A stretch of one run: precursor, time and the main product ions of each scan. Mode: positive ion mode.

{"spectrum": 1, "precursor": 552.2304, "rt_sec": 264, "peaks": {"80.0535": 245, "102.0675": 499, "124.0799": 648, "133.0844": 427, "146.0956": 230, "177.1095": 223, "210.1148": 185, "395.2220": 332, "413.2394": 330, "431.2510": 287, "432.2520": 157, "511.2033": 315, "529.2128": 999, "530.2152": 264}}

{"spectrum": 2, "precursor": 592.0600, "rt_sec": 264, "peaks": {"80.0542": 220, "89.0592": 787, "102.0672": 444, "124.0812": 540, "133.0853": 999, "146.0941": 355, "155.0990": 288, "166.0895": 202, "168.1087": 206, "175.0966": 122, "177.1116": 672, "199.1260": 185, "221.1378": 225, "265.1644": 116}}

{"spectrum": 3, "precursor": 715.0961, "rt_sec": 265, "peaks": {"89.0604": 372, "113.0593": 138, "124.0801": 211, "133.0864": 999, "144.0786": 138, "146.0933": 274, "155.0979": 283, "166.0935": 133, "168.1069": 243, "177.1127": 426, "221.1385": 313, "232.1281": 131, "235.0718": 129, "265.1481": 131}}

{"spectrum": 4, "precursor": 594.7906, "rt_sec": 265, "peaks": {"80.0535": 258, "87.0433": 193, "89.0583": 999, "102.0678": 359, "124.0825": 526, "133.0860": 920, "146.0944": 290, "155.0994": 253, "159.1056": 156, "175.0953": 170, "177.1112": 645, "210.1169": 156, "221.1357": 342, "243.1521": 174}}

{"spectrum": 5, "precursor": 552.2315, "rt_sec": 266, "peaks": {"89.0623": 261, "102.0661": 166, "124.0825": 220, "133.0851": 299, "146.0939": 130, "177.1141": 166, "395.2254": 143, "413.2377": 450, "414.2333": 117, "431.2497": 265, "493.1902": 233, "511.2054": 238, "529.2109": 999, "530.2205": 325}}

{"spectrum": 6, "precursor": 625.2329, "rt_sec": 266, "peaks": {"89.0588": 34, "245.9384": 41, "246.9204": 26, "247.9320": 32, "267.9425": 27, "331.9538": 28, "393.9721": 34, "413.9758": 26, "455.9890": 33, "475.9942": 40, "477.9881": 43, "540.0062": 100, "622.0287": 999, "623.0325": 198}}

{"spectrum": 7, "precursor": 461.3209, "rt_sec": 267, "peaks": {"90.0628": 103, "131.8645": 142, "133.0866": 89, "145.0528": 87, "303.0648": 89, "312.1151": 92, "407.9875": 95, "410.2305": 98, "418.1866": 145, "418.4911": 89, "433.0291": 89, "438.0335": 89, "458.8200": 142, "461.3232": 999}}

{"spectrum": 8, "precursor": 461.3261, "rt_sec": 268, "peaks": {"89.0521": 90, "204.7658": 136, "208.9755": 118, "253.0414": 87, "266.9956": 111, "279.0562": 87, "334.8603": 99, "400.6617": 90, "406.1093": 105, "407.9507": 90, "439.0805": 99, "441.3628": 90, "447.5129": 105, "461.3213": 999}}

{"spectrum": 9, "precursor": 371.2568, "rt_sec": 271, "peaks": {"157.1010": 201, "161.1365": 201, "185.1296": 190, "201.1607": 201, "211.1535": 168, "213.1669": 190, "231.1768": 198, "239.1781": 186, "245.1541": 198, "247.9317": 272, "273.1845": 168, "339.0045": 183, "355.2630": 999, "371.2620": 708}}

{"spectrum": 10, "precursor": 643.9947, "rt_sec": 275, "peaks": {"87.0379": 666, "135.0038": 711, "185.0283": 666, "273.0196": 711, "298.1717": 822, "363.4019": 689, "371.8698": 733, "409.9774": 733, "485.0725": 666, "562.1548": 888, "585.6303": 733, "594.9165": 999, "602.3284": 822, "610.9901": 777}}

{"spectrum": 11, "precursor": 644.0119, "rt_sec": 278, "peaks": {"149.0267": 113, "177.1058": 81, "276.1523": 105, "280.9477": 108, "482.5578": 97, "493.4989": 105, "555.2695": 97, "571.6456": 86, "602.0251": 100, "608.9901": 103, "619.9908": 89, "622.0122": 92, "640.9955": 132, "644.0067": 999}}

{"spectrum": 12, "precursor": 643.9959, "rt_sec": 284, "peaks": {"133.0848": 729, "159.1201": 791, "210.7923": 999, "252.0560": 687, "255.9562": 646, "309.1894": 666, "330.6558": 708, "357.0647": 708, "367.1403": 708, "382.9658": 708, "473.0398": 666, "535.3014": 999, "606.6951": 770, "631.1528": 833}}

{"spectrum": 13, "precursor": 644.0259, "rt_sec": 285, "peaks": {"124.0782": 78, "136.9265": 71, "339.2267": 87, "356.3221": 78, "467.0371": 68, "477.6935": 89, "529.0146": 82, "531.0835": 87, "604.9872": 78, "616.0773": 75, "632.9871": 84, "641.0215": 84, "642.3178": 75, "644.0170": 999}}

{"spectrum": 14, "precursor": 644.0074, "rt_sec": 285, "peaks": {"89.0596": 87, "205.9697": 113, "309.6745": 113, "314.9504": 81, "480.7054": 101, "509.5766": 81, "567.0370": 90, "571.4196": 92, "577.9610": 90, "602.0308": 92, "622.0551": 84, "641.0384": 81, "641.5157": 87, "644.0135": 999}}

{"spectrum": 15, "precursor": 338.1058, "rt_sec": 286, "peaks": {"99.9866": 859, "121.0946": 400, "146.1084": 639, "149.0948": 400, "192.8847": 480, "194.9823": 999, "213.0255": 500, "224.1522": 400, "243.0290": 699, "280.1942": 539, "312.9995": 679, "320.0224": 420, "328.9228": 539, "336.2295": 699}}

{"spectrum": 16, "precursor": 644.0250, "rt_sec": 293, "peaks": {"83.0859": 397, "133.0856": 922, "278.9790": 423, "299.8624": 474, "317.9589": 448, "362.9680": 397, "367.9230": 384, "454.1321": 487, "518.2469": 423, "553.0814": 410, "572.9979": 410, "591.4940": 615, "622.0236": 474, "640.9983": 999}}

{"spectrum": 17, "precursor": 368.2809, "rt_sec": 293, "peaks": {"85.0223": 136, "117.9986": 155, "159.9327": 84, "160.8276": 110, "267.1317": 120, "276.9262": 113, "280.0631": 107, "308.1740": 87, "311.0987": 87, "348.6884": 100, "358.0038": 110, "359.9774": 116, "366.1422": 120, "368.2762": 999}}

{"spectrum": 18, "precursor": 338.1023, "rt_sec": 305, "peaks": {"84.9589": 534, "145.0747": 882, "152.1087": 557, "261.0299": 534, "262.1807": 580, "268.9928": 999, "281.1366": 697, "302.8815": 627, "310.9560": 534, "311.8781": 534, "312.0173": 882, "315.1424": 534, "317.1778": 673, "331.2065": 557}}

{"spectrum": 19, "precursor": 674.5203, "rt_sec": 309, "peaks": {"80.0535": 703, "127.0123": 703, "191.0263": 518, "233.1661": 666, "365.0853": 666, "464.6753": 592, "564.9500": 684, "569.3535": 574, "577.7231": 537, "607.9042": 574, "611.7355": 647, "641.5539": 592, "649.0855": 721, "670.9290": 999}}

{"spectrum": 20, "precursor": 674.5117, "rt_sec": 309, "peaks": {"146.0935": 400, "177.1123": 400, "221.0213": 388, "267.9837": 482, "268.9958": 458, "319.9187": 423, "466.2738": 552, "534.5311": 423, "536.5355": 458, "537.5364": 388, "551.3557": 470, "637.5319": 376, "667.5738": 423, "674.5075": 999}}

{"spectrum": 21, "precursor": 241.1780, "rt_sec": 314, "peaks": {"96.9384": 35, "114.0916": 32, "150.0984": 30, "152.0453": 34, "179.1792": 44, "210.1240": 50, "219.0227": 35, "241.1775": 999}}

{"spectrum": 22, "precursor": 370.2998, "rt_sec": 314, "peaks": {"85.0279": 262, "121.0994": 91, "126.0013": 111, "247.9282": 151, "252.9362": 76, "264.9877": 86, "268.2641": 139, "283.9684": 86, "312.1776": 76, "345.0118": 78, "349.0052": 209, "350.0247": 119, "368.2499": 101, "370.2962": 999}}

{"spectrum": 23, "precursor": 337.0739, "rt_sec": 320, "peaks": {"117.0039": 136, "126.9943": 123, "155.0970": 106, "175.1460": 106, "204.9858": 106, "206.9295": 123, "215.0349": 119, "223.0550": 102, "250.9508": 149, "264.1165": 115, "265.1286": 234, "274.9379": 102, "332.2056": 136, "337.0762": 999}}

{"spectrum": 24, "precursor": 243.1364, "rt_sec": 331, "peaks": {"143.0427": 69, "154.9377": 95, "160.0267": 58, "174.9793": 86, "175.1198": 60, "179.9927": 83, "201.0003": 78, "215.0740": 58, "222.0058": 69, "223.0700": 135, "227.1031": 58, "227.1805": 60, "238.0536": 83, "243.1365": 999}}

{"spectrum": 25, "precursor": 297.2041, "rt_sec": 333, "peaks": {"88.0368": 27, "95.0856": 47, "113.0170": 30, "119.0890": 24, "123.0807": 24, "137.1306": 23, "155.0092": 23, "184.0752": 30, "260.9717": 30, "275.2462": 27, "279.1475": 31, "282.2810": 120, "295.2180": 42, "297.2042": 999}}

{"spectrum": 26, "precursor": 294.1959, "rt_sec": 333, "peaks": {"93.0199": 45, "95.0844": 35, "112.0280": 510, "121.0332": 198, "131.0019": 120, "149.0131": 173, "167.0185": 82, "183.1728": 42, "203.1133": 999, "204.1194": 42, "223.0490": 280, "257.1421": 119, "275.1533": 179, "294.1960": 848}}

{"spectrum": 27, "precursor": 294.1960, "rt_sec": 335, "peaks": {"95.0832": 164, "109.1010": 102, "112.0306": 334, "121.0348": 261, "131.0049": 202, "149.0088": 200, "167.0240": 143, "183.1802": 168, "203.1120": 981, "223.0528": 295, "250.9347": 114, "256.1497": 114, "275.1539": 304, "294.1944": 999}}

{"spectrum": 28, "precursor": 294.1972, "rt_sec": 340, "peaks": {"95.0795": 94, "112.9922": 63, "121.0335": 74, "121.1002": 56, "131.0008": 103, "149.0129": 266, "167.0182": 107, "183.1740": 63, "203.0846": 64, "203.1113": 462, "212.1098": 103, "275.1553": 185, "276.1583": 64, "294.1978": 999}}

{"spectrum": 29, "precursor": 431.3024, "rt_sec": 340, "peaks": {"203.1229": 65, "223.0466": 80, "275.1499": 229, "293.1621": 82, "294.0497": 93, "294.1942": 999, "294.6943": 454, "295.0511": 71, "295.1973": 171, "295.7113": 60, "301.1771": 82, "314.6873": 61, "347.2038": 71, "349.1873": 80}}

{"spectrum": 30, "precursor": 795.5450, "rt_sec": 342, "peaks": {"226.0146": 23, "237.0418": 19, "301.1482": 19, "301.8981": 24, "313.9207": 21, "385.0747": 20, "400.2757": 20, "455.0838": 20, "538.5157": 21, "540.0109": 20, "604.4069": 25, "729.9514": 30, "756.5079": 24, "795.5441": 999}}

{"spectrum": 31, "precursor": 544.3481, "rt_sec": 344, "peaks": {"95.0472": 59, "184.0742": 999, "185.0812": 93, "276.0497": 66, "296.8682": 61, "313.2202": 75, "358.1364": 73, "365.1289": 68, "413.0380": 100, "445.1581": 66, "498.4595": 109, "505.1470": 73, "538.1475": 66, "541.3123": 100}}

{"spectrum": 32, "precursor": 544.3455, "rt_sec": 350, "peaks": {"104.1060": 349, "105.1090": 88, "124.9973": 180, "133.0857": 63, "149.1310": 72, "184.0755": 999, "185.0699": 90, "311.1544": 96, "483.2466": 98, "501.5284": 100, "523.3550": 61, "541.3673": 61, "542.3234": 137, "544.3392": 850}}

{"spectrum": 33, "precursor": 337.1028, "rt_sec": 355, "peaks": {"147.0537": 63, "154.9563": 41, "198.9577": 78, "216.9500": 43, "237.0287": 41, "268.1002": 45, "271.1235": 45, "278.8430": 43, "312.1804": 48, "318.6858": 76, "331.2362": 82, "333.9579": 52, "335.2433": 93, "337.1049": 999}}

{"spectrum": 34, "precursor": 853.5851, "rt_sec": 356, "peaks": {"104.1078": 106, "184.0728": 40, "263.0559": 42, "338.1146": 63, "368.0369": 42, "393.6590": 45, "433.2345": 54, "453.9767": 54, "564.0999": 40, "596.8066": 61, "654.1328": 48, "708.1429": 51, "851.5637": 63, "853.5855": 999}}

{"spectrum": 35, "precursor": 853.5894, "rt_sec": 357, "peaks": {"184.0738": 95, "204.0887": 77, "206.9631": 46, "303.0288": 53, "317.0359": 44, "421.2357": 118, "425.1421": 44, "461.1304": 68, "622.1336": 56, "690.2375": 58, "719.1129": 44, "804.5561": 46, "826.5822": 43, "853.5899": 999}}

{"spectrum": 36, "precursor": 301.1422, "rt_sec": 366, "peaks": {"85.1012": 66, "122.1047": 71, "139.1476": 89, "172.1409": 74, "176.8745": 66, "181.0263": 82, "202.9900": 71, "214.9037": 87, "252.1265": 71, "257.1342": 84, "266.1531": 68, "275.1535": 187, "279.1559": 84, "301.1440": 999}}

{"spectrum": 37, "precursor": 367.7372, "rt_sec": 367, "peaks": {"104.1040": 136, "184.0758": 493, "216.9816": 112, "228.9795": 101, "239.1287": 172, "257.1409": 150, "275.1530": 999, "276.8798": 99, "277.1537": 579, "286.1597": 252, "293.1679": 484, "297.1669": 162, "298.1684": 235, "303.1458": 334}}

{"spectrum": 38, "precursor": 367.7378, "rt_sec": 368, "peaks": {"104.1046": 75, "112.9909": 120, "184.0735": 235, "239.1341": 73, "257.1425": 172, "275.1541": 999, "276.1546": 102, "276.8799": 93, "277.1542": 432, "286.1610": 241, "293.1636": 150, "303.1499": 248, "313.2005": 75, "331.2181": 143}}

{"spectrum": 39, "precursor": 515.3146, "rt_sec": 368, "peaks": {"86.0949": 97, "104.1067": 605, "105.1091": 40, "146.9822": 137, "180.9613": 27, "184.0752": 29, "198.9691": 33, "313.2739": 163, "415.2239": 38, "459.2483": 999, "460.2510": 126, "478.3279": 51, "485.7776": 39, "515.3146": 579}}

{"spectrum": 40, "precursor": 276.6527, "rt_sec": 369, "peaks": {"83.0850": 690, "97.0990": 833, "104.1038": 951, "111.1197": 999, "149.0239": 761, "158.0383": 856, "184.0694": 951, "198.9693": 714, "210.9711": 690, "238.1056": 690, "268.1537": 761, "268.2015": 951, "268.8003": 738, "275.1513": 809}}

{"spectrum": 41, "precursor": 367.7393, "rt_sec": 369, "peaks": {"85.1017": 159, "116.9873": 124, "154.9418": 225, "210.9648": 155, "275.1493": 501, "276.8695": 346, "277.0389": 171, "277.1523": 999, "286.1588": 342, "294.1624": 120, "296.0567": 152, "297.1679": 175, "348.6834": 152, "366.1512": 190}}

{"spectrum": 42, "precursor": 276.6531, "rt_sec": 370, "peaks": {"79.0556": 403, "97.0295": 492, "112.9903": 403, "158.0455": 552, "158.2033": 403, "167.0481": 462, "177.0045": 373, "180.0499": 373, "185.0789": 373, "198.9666": 433, "216.9773": 999, "238.0441": 403, "258.0469": 417, "267.8709": 447}}

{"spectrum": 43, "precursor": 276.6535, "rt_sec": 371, "peaks": {"85.1010": 535, "95.0854": 839, "104.1040": 553, "136.1205": 678, "139.0353": 464, "149.0142": 892, "150.0395": 482, "167.0439": 999, "184.0719": 856, "198.9724": 910, "210.9721": 464, "247.9983": 535, "269.8670": 856, "273.8308": 464}}

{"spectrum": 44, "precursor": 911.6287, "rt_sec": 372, "peaks": {"104.1060": 93, "184.0699": 116, "212.1569": 122, "243.0980": 99, "313.2733": 152, "436.4857": 103, "475.1658": 99, "494.2704": 109, "518.3177": 122, "519.3251": 119, "523.6031": 96, "671.3324": 109, "847.0596": 129, "911.6320": 999}}

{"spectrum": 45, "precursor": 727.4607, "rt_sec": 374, "peaks": {"104.1068": 145, "154.9403": 73, "157.1006": 81, "160.9799": 92, "188.1092": 83, "335.7151": 97, "356.1928": 75, "375.2021": 70, "389.8331": 78, "409.1527": 89, "418.2822": 89, "583.0154": 70, "698.0114": 67, "727.4639": 999}}

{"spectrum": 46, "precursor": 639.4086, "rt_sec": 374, "peaks": {"190.9620": 92, "230.9064": 98, "243.1148": 92, "276.0652": 140, "277.1474": 92, "303.1874": 89, "341.3163": 86, "350.2087": 98, "394.2613": 105, "475.2245": 89, "497.0837": 86, "560.9027": 95, "576.1464": 140, "639.4060": 999}}

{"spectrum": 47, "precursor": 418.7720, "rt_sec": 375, "peaks": {"123.0456": 83, "144.1486": 95, "154.9413": 83, "176.0386": 83, "184.0750": 191, "248.9801": 70, "258.0533": 95, "303.1803": 119, "303.6716": 85, "331.2163": 111, "357.2547": 77, "379.1639": 129, "409.7800": 72, "418.7702": 999}}

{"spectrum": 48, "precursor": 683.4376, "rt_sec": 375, "peaks": {"285.1732": 137, "303.1832": 304, "304.1868": 160, "342.2148": 57, "354.1473": 50, "395.9073": 50, "562.6542": 46, "570.3972": 50, "597.3123": 53, "633.5996": 53, "643.4374": 60, "644.4548": 47, "680.4231": 92, "683.4368": 999}}

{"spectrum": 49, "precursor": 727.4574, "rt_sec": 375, "peaks": {"103.9075": 83, "185.1678": 88, "265.1679": 85, "273.1955": 72, "300.0070": 70, "303.1328": 75, "303.1814": 114, "419.2753": 127, "426.1921": 80, "459.1610": 72, "478.3704": 101, "546.2880": 111, "578.8197": 106, "727.4625": 999}}

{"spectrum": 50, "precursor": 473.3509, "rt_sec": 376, "peaks": {"112.0278": 164, "121.0331": 38, "131.0037": 52, "149.0123": 58, "217.1281": 138, "223.0495": 105, "285.1734": 41, "303.1843": 126, "322.2278": 999, "322.7296": 384, "323.2303": 65, "359.2145": 50, "360.2132": 28, "377.2234": 34}}

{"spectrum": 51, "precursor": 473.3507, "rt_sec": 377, "peaks": {"112.0280": 226, "121.0347": 30, "149.0129": 41, "217.1294": 135, "223.0494": 81, "285.1757": 27, "303.1856": 102, "322.2276": 999, "322.7294": 413, "323.2322": 104, "324.2250": 29, "342.7395": 31, "377.2202": 28, "473.3471": 31}}

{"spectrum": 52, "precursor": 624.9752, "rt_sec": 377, "peaks": {"112.0280": 53, "217.1287": 132, "223.0496": 47, "303.1853": 28, "322.2283": 322, "322.7299": 128, "323.2311": 31, "325.2360": 999, "326.2395": 108, "473.3520": 169, "473.8537": 111, "474.3547": 37, "622.0298": 318, "623.0323": 58}}

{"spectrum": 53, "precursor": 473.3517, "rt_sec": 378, "peaks": {"112.0279": 226, "121.0323": 29, "217.1286": 178, "223.0491": 100, "285.1730": 33, "303.1876": 106, "304.1940": 29, "322.2289": 999, "322.7301": 465, "323.2299": 105, "324.2221": 29, "342.7480": 34, "359.2129": 48, "377.2206": 31}}

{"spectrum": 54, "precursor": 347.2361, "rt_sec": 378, "peaks": {"97.0646": 56, "112.0281": 144, "131.0051": 223, "149.0154": 160, "196.1057": 144, "208.0654": 53, "225.0689": 48, "242.1297": 74, "285.1395": 61, "315.1195": 59, "317.1845": 97, "335.1914": 56, "339.1956": 63, "347.2378": 999}}

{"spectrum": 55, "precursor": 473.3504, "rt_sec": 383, "peaks": {"112.0270": 44, "149.0115": 46, "217.1300": 55, "223.0501": 37, "303.1851": 96, "322.2279": 999, "322.7302": 387, "323.2307": 118, "324.2252": 26, "331.2334": 34, "331.7343": 37, "342.7426": 48, "359.2119": 75, "473.3456": 53}}

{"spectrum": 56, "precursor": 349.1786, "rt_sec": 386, "peaks": {"86.0949": 64, "121.0326": 56, "130.9975": 44, "199.0656": 42, "207.0565": 45, "225.0810": 53, "231.1443": 60, "238.9895": 51, "268.7687": 42, "301.1794": 85, "302.1715": 44, "313.0006": 58, "329.2047": 65, "349.1779": 999}}

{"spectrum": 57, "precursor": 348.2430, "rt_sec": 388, "peaks": {"83.0828": 110, "112.0288": 208, "167.0167": 114, "169.0575": 87, "183.0372": 85, "219.2108": 82, "223.0525": 146, "230.1345": 231, "237.2216": 94, "240.1495": 82, "247.0657": 82, "311.1912": 240, "329.2003": 162, "348.2460": 999}}

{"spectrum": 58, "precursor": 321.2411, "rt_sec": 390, "peaks": {"87.0447": 63, "107.0865": 72, "143.1112": 63, "213.0040": 63, "217.9807": 88, "249.0355": 69, "273.2611": 85, "278.9246": 113, "293.0802": 63, "302.1330": 107, "302.8597": 63, "303.0692": 88, "310.7031": 76, "321.2433": 999}}

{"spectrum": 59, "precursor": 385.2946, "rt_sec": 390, "peaks": {"99.0441": 60, "151.9485": 33, "163.0789": 38, "182.0823": 60, "234.9868": 38, "247.1036": 51, "281.9898": 31, "304.1811": 31, "321.2309": 43, "324.3216": 43, "325.9565": 47, "355.2133": 36, "366.1032": 43, "385.2959": 999}}

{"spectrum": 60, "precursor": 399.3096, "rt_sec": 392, "peaks": {"85.0287": 703, "111.0773": 101, "145.1028": 94, "194.9463": 101, "264.1202": 157, "287.1005": 135, "320.0941": 101, "322.9130": 90, "331.1908": 90, "335.9644": 123, "336.9861": 97, "358.2037": 112, "379.0080": 112, "399.3123": 999}}

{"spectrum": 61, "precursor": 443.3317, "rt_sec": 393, "peaks": {"98.9815": 87, "152.0282": 93, "182.0428": 73, "182.0855": 100, "228.9543": 103, "229.0432": 77, "273.9089": 77, "324.1177": 87, "346.0996": 93, "348.2415": 73, "367.1243": 90, "367.2108": 113, "429.6812": 93, "443.3356": 999}}

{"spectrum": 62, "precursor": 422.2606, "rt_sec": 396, "peaks": {"119.0849": 337, "123.1074": 326, "142.0477": 348, "167.0238": 315, "175.1019": 521, "223.1130": 532, "230.0995": 326, "239.1135": 434, "242.1394": 380, "259.0077": 369, "288.9284": 456, "370.1948": 315, "387.2532": 326, "422.2563": 999}}

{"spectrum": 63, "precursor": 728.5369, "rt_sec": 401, "peaks": {"131.0029": 22, "149.0133": 27, "206.1264": 39, "243.1437": 71, "319.1936": 25, "337.2067": 88, "374.2605": 561, "374.7605": 270, "375.2617": 80, "377.2667": 999, "378.2707": 155, "551.3989": 228, "551.8999": 150, "552.4042": 51}}

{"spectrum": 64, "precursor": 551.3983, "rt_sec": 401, "peaks": {"112.0297": 101, "131.0011": 64, "184.0742": 95, "197.1227": 139, "206.1270": 64, "243.1462": 125, "337.2050": 180, "356.2280": 55, "374.2606": 999, "374.7631": 669, "375.2647": 87, "376.2563": 100, "530.3734": 83, "548.3730": 69}}

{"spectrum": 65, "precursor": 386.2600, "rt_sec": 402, "peaks": {"100.8869": 73, "107.0882": 84, "133.1051": 73, "147.1285": 87, "149.0107": 126, "167.1766": 73, "181.1046": 81, "337.2037": 152, "355.2467": 84, "355.7574": 79, "356.2958": 97, "361.2014": 170, "384.3998": 129, "386.2574": 999}}

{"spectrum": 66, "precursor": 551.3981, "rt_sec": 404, "peaks": {"131.0023": 61, "149.0125": 79, "197.1153": 71, "243.1395": 56, "319.1948": 79, "337.2068": 249, "338.2071": 75, "374.2600": 999, "374.7605": 665, "375.2598": 200, "375.7643": 46, "376.2551": 61, "548.3865": 41, "551.3918": 51}}

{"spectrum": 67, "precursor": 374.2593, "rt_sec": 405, "peaks": {"81.0688": 71, "95.0854": 52, "109.1026": 50, "131.0005": 108, "149.0118": 167, "167.0240": 58, "197.1221": 42, "243.1433": 55, "263.2398": 137, "319.1948": 51, "337.2040": 462, "338.2097": 83, "355.2110": 66, "374.2598": 999}}

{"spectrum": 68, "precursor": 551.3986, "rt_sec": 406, "peaks": {"131.0015": 100, "149.0129": 96, "149.1363": 47, "197.1216": 69, "198.1161": 41, "243.1407": 60, "263.2350": 79, "319.2054": 81, "337.2084": 421, "338.2163": 41, "374.2600": 999, "374.7623": 405, "375.2650": 170, "375.7584": 56}}

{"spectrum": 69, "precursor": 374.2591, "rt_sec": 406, "peaks": {"109.0997": 75, "112.9922": 78, "131.0028": 121, "137.1352": 132, "149.0136": 144, "161.1573": 69, "206.1222": 75, "300.1001": 63, "335.1760": 71, "337.2049": 413, "337.2803": 80, "338.9879": 65, "355.2177": 90, "374.2604": 999}}

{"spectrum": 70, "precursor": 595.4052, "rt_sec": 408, "peaks": {"317.0627": 23, "317.1157": 25, "317.1787": 751, "318.1813": 190, "319.1765": 21, "327.7204": 24, "335.1036": 29, "335.1313": 29, "335.1895": 999, "336.1910": 127, "348.1116": 25, "358.1959": 45, "455.3055": 22, "595.4056": 26}}

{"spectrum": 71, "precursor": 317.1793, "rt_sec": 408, "peaks": {"95.0869": 167, "107.0852": 137, "137.1001": 104, "173.1326": 94, "183.1385": 84, "187.0482": 87, "203.1000": 94, "208.0703": 90, "228.9775": 87, "261.1060": 97, "275.1892": 80, "297.1224": 87, "315.1429": 97, "317.1765": 999}}

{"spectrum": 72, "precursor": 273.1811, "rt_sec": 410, "peaks": {"96.0892": 31, "99.1135": 46, "109.0982": 59, "112.1012": 32, "135.0378": 49, "155.1189": 41, "167.0212": 36, "177.1013": 41, "206.0121": 27, "212.2057": 28, "230.2001": 44, "231.2288": 149, "251.1671": 38, "273.1813": 999}}

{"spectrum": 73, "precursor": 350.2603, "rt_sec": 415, "peaks": {"85.1006": 77, "112.0282": 426, "121.0325": 62, "131.0004": 144, "149.0128": 92, "167.0265": 96, "223.0495": 203, "231.1446": 588, "239.2365": 49, "313.2078": 108, "313.2753": 136, "314.2740": 45, "331.2169": 194, "350.2599": 999}}

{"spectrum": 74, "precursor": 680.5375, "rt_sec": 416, "peaks": {"231.1445": 58, "350.2598": 120, "350.7608": 56, "353.2674": 999, "354.2713": 134, "515.3987": 82, "515.8996": 47}}

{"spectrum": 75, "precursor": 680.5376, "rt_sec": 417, "peaks": {"231.1441": 40, "350.2591": 113, "350.7604": 49, "353.2674": 999, "354.2708": 137, "515.3985": 71, "515.9009": 45}}

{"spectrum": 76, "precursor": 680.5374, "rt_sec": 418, "peaks": {"112.0283": 21, "231.1446": 50, "350.2594": 123, "350.7608": 54, "353.2673": 999, "354.2706": 132, "515.3997": 71, "515.8997": 50}}

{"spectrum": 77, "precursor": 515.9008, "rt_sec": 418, "peaks": {"112.0279": 203, "131.0011": 52, "149.0145": 43, "223.0498": 73, "231.1452": 225, "313.2122": 58, "331.2162": 108, "350.2603": 999, "350.7613": 393, "351.2599": 135, "351.7633": 39, "370.7700": 38, "387.2406": 36, "405.2478": 36}}

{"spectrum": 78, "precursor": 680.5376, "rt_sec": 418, "peaks": {"112.0285": 33, "231.1455": 41, "350.2587": 147, "350.7585": 42, "353.2672": 999, "354.2715": 144, "515.4000": 83, "515.8987": 63, "516.4006": 24}}

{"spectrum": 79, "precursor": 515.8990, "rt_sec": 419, "peaks": {"112.0256": 70, "121.0327": 101, "149.0120": 68, "223.0497": 128, "231.1429": 128, "313.2034": 94, "314.2030": 45, "331.2159": 125, "350.2581": 999, "350.7224": 52, "350.7600": 390, "351.2549": 106, "387.2443": 57, "515.9050": 50}}

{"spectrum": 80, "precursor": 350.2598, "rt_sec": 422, "peaks": {"81.0715": 43, "95.0842": 36, "112.0275": 76, "131.0011": 57, "149.0144": 91, "223.0517": 67, "231.1448": 138, "239.2354": 103, "313.2040": 67, "313.2741": 188, "314.2786": 59, "331.2188": 379, "332.2192": 88, "350.2605": 999}}

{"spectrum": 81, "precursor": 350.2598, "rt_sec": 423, "peaks": {"85.1033": 27, "95.0831": 27, "130.9997": 52, "149.0096": 71, "167.0215": 40, "223.0491": 38, "231.1461": 68, "239.2360": 93, "313.2022": 25, "313.2741": 98, "314.2716": 27, "331.2183": 156, "332.2915": 25, "350.2599": 999}}

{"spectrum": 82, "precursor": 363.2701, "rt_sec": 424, "peaks": {"83.0845": 91, "121.0986": 56, "122.0286": 58, "138.1064": 64, "223.0416": 87, "231.1457": 149, "244.1467": 56, "269.0547": 56, "293.2034": 68, "313.0266": 50, "338.1849": 48, "339.2131": 123, "340.2262": 72, "363.2662": 999}}

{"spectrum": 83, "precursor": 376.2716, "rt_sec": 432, "peaks": {"83.0843": 146, "112.0281": 159, "143.0021": 111, "149.0141": 100, "223.0469": 86, "245.1621": 132, "247.2436": 113, "260.2159": 92, "265.2545": 119, "339.2244": 154, "355.7603": 103, "356.3570": 86, "357.2315": 205, "376.2749": 999}}

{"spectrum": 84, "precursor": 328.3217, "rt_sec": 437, "peaks": {"87.0549": 55, "98.0596": 65, "109.1054": 75, "123.1174": 53, "124.0856": 65, "125.1339": 118, "149.0137": 100, "192.9416": 65, "267.2832": 103, "273.2610": 53, "289.0025": 105, "309.2104": 78, "326.3669": 55, "328.3250": 999}}

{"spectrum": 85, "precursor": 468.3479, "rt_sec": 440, "peaks": {"140.0707": 64, "146.0592": 85, "249.2539": 64, "294.2766": 67, "294.3101": 317, "295.3138": 136, "312.3336": 139, "313.3336": 116, "346.1535": 67, "352.3104": 64, "365.2048": 85, "448.3249": 131, "466.3293": 999, "468.3452": 242}}

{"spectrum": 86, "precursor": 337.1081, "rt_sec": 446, "peaks": {"82.9443": 32, "97.1002": 27, "111.1159": 25, "111.8615": 61, "137.1290": 27, "216.8647": 27, "228.0972": 42, "253.2514": 34, "265.9917": 30, "303.2360": 24, "313.2024": 42, "331.2173": 49, "335.2292": 38, "337.1061": 999}}

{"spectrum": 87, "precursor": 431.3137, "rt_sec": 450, "peaks": {"90.9770": 105, "191.0827": 115, "257.1623": 79, "262.0363": 129, "292.1574": 122, "314.0747": 66, "322.0014": 129, "340.7889": 99, "371.2483": 109, "393.2054": 79, "413.2455": 73, "428.2193": 102, "429.1135": 76, "431.3167": 999}}

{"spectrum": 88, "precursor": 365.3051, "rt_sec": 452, "peaks": {"91.0564": 38, "125.0235": 25, "131.0892": 25, "136.9302": 35, "155.0101": 38, "184.0766": 75, "203.0592": 44, "226.9492": 29, "321.1298": 26, "342.0185": 49, "350.2778": 28, "363.1705": 26, "363.2895": 169, "365.3060": 999}}

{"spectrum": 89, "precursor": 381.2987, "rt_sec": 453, "peaks": {"123.0413": 26, "140.0665": 24, "174.9914": 24, "199.0038": 34, "203.0237": 37, "209.0762": 30, "221.0424": 32, "338.1716": 29, "339.1919": 37, "340.1811": 28, "357.1888": 39, "358.1951": 45, "359.1959": 43, "381.2979": 999}}

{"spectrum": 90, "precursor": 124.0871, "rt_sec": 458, "peaks": {"113.0332": 52, "124.0869": 999}}

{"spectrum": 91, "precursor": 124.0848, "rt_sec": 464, "peaks": {"80.0486": 48, "112.0379": 30, "124.0873": 999}}

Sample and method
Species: Homo sapiens
Mass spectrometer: impact
Study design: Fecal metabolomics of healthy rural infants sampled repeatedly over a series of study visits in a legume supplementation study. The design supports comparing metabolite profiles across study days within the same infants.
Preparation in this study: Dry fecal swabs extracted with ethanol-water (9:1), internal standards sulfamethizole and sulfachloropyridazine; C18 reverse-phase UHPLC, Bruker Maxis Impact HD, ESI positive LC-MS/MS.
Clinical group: healthy
Material: feces
Extract: ethanol-water (9:1)
Time: day 2
Method: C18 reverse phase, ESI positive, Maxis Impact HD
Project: Malawi Legume Study
Tags: Stool, metabolomics
